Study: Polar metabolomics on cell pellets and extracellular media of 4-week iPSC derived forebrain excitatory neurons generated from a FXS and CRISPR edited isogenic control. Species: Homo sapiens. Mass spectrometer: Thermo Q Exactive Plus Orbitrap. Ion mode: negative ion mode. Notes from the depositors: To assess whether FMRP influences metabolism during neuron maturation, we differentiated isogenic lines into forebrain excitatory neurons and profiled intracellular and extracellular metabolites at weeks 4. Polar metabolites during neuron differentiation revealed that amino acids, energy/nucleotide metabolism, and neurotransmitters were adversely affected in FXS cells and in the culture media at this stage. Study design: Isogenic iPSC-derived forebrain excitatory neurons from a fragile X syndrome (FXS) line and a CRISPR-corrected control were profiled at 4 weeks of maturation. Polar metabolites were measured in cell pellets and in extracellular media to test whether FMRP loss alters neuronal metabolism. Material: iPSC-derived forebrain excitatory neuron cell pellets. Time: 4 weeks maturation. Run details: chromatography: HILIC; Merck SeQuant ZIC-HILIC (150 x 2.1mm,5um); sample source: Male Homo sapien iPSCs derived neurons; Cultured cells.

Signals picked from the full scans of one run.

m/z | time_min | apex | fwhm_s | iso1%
149.046 | 7.59 | 2.0e5 | 20 | -
193.065 | 7.59 | 1.7e5 | 10 | -
275.065 | 7.59 | 1.4e5 | 10 | -
299.025 | 7.59 | 1.3e5 | 11 | -
378.137 | 7.59 | 1.2e5 | 9 | 28
214.073 | 7.59 | 1.2e5 | 19 | -
175.072 | 7.59 | 1.2e5 | 10 | -
130.013 | 7.59 | 1.1e5 | 26 | -
108.038 | 7.59 | 1.1e5 | 14 | -
126.055 | 7.59 | 9.7e4 | 60 | -
140.982 | 7.59 | 9.5e4 | 7 | -
138.019 | 7.59 | 8.6e4 | 51 | -
94.003 | 7.59 | 8.5e4 | 7 | -
140.045 | 7.59 | 8.4e4 | 10 | -
357.142 | 7.59 | 7.5e4 | 22 | -
127.075 | 7.59 | 7.3e4 | 48 | -
329.139 | 7.59 | 7.3e4 | 10 | -
299.006 | 7.59 | 7.1e4 | 6 | -
302.135 | 7.59 | 6.9e4 | 13 | -
78.965 | 7.59 | 5.7e4 | 14 | -
281.025 | 7.62 | 1.9e5 | 10 | -
293.029 | 7.62 | 1.6e5 | 9 | -
177.040 | 7.62 | 1.5e5 | 13 | -
211.083 | 7.62 | 1.4e5 | 17 | -
222.024 | 7.62 | 1.3e5 | 11 | -
140.071 | 7.62 | 1.3e5 | 26 | -
460.168 | 7.62 | 1.1e5 | 13 | -
412.088 | 7.62 | 9.3e4 | 9 | -
390.149 | 7.62 | 8.2e4 | 10 | -
239.105 | 7.62 | 8.2e4 | 7 | -
135.067 | 7.62 | 8.1e4 | 7 | -
292.084 | 7.62 | 7.9e4 | 5 | -
72.992 | 7.62 | 7.7e4 | 7 | -
312.047 | 7.62 | 7.2e4 | 13 | -
387.078 | 7.62 | 6.7e4 | 6 | -
318.064 | 7.62 | 6.6e4 | 13 | -
135.011 | 7.62 | 6.6e4 | 6 | -
136.039 | 7.62 | 6.6e4 | 7 | -
97.044 | 7.62 | 6.0e4 | 11 | -
399.095 | 7.62 | 5.4e4 | 10 | -
244.084 | 7.62 | 5.3e4 | 7 | -
321.099 | 7.62 | 1.6e5 | 7 | -
119.047 | 7.64 | 3.9e5 | 13 | -
145.013 | 7.64 | 3.5e5 | 31 | -
301.134 | 7.64 | 3.0e5 | 13 | -
293.071 | 7.64 | 2.8e5 | 14 | -
75.027 | 7.64 | 2.0e5 | 10 | -
124.987 | 7.64 | 2.0e5 | 18 | -
230.067 | 7.64 | 1.7e5 | 13 | -
306.101 | 7.64 | 9.4e4 | 13 | 9
412.143 | 7.64 | 9.2e4 | 10 | 9
188.020 | 7.64 | 8.2e4 | 11 | -
158.030 | 7.64 | 7.9e4 | 17 | -
295.025 | 7.64 | 7.7e4 | 21 | -
203.028 | 7.64 | 7.6e4 | 10 | -
135.970 | 7.64 | 7.0e4 | 23 | -
327.105 | 7.64 | 6.4e4 | 6 | -
261.067 | 7.64 | 5.9e4 | 10 | -
244.099 | 7.65 | 3.4e5 | 9 | 14
122.063 | 7.67 | 3.0e5 | 10 | -
78.958 | 7.67 | 2.2e5 | 10 | -
140.983 | 7.67 | 1.2e5 | 10 | -
95.933 | 7.67 | 1.2e5 | 14 | -
253.217 | 7.67 | 8.1e4 | 56 | -
125.023 | 7.67 | 7.4e4 | 18 | -
287.077 | 7.67 | 6.3e4 | 10 | -
96.984 | 7.67 | 6.3e4 | 26 | -
239.881 | 7.67 | 5.9e4 | 10 | -
236.005 | 7.67 | 5.3e4 | 9 | -
293.037 | 7.67 | 7.2e4 | 10 | -
346.056 | 7.69 | 4.7e5 | 30 | 13
118.042 | 7.69 | 3.1e5 | 10 | -
178.050 | 7.69 | 7.1e4 | 21 | -
205.072 | 7.69 | 7.0e4 | 18 | -
249.120 | 7.69 | 6.6e4 | 3 | -
197.092 | 7.69 | 6.0e4 | 7 | -
528.206 | 7.69 | 5.5e4 | 10 | 20
397.088 | 7.71 | 1.9e5 | 14 | 9
138.066 | 7.71 | 1.9e5 | 47 | -
133.059 | 7.71 | 9.2e4 | 13 | -
341.150 | 7.71 | 7.2e4 | 16 | -
237.883 | 7.71 | 7.0e4 | 17 | -
165.077 | 7.71 | 6.4e4 | 13 | -
310.097 | 7.71 | 5.6e4 | 13 | -
153.030 | 7.71 | 5.5e4 | 9 | -
168.042 | 7.74 | 1.8e5 | 10 | -
118.059 | 7.74 | 1.6e5 | 14 | -
119.060 | 7.74 | 7.6e4 | 18 | -
126.019 | 7.74 | 6.3e4 | 14 | -
141.066 | 7.74 | 5.5e4 | 18 | -
108.044 | 7.76 | 8.8e4 | 27 | -
120.019 | 7.76 | 8.0e4 | 10 | -
174.067 | 7.76 | 7.4e4 | 10 | -
228.064 | 7.76 | 7.3e4 | 9 | -
295.103 | 7.76 | 6.8e4 | 9 | -
231.098 | 7.76 | 3.1e5 | 31 | 12
131.035 | 7.78 | 3.1e5 | 11 | -
304.079 | 7.78 | 1.2e5 | 10 | -
193.072 | 7.78 | 1.1e5 | 63 | -
230.019 | 7.78 | 1.1e5 | 13 | -
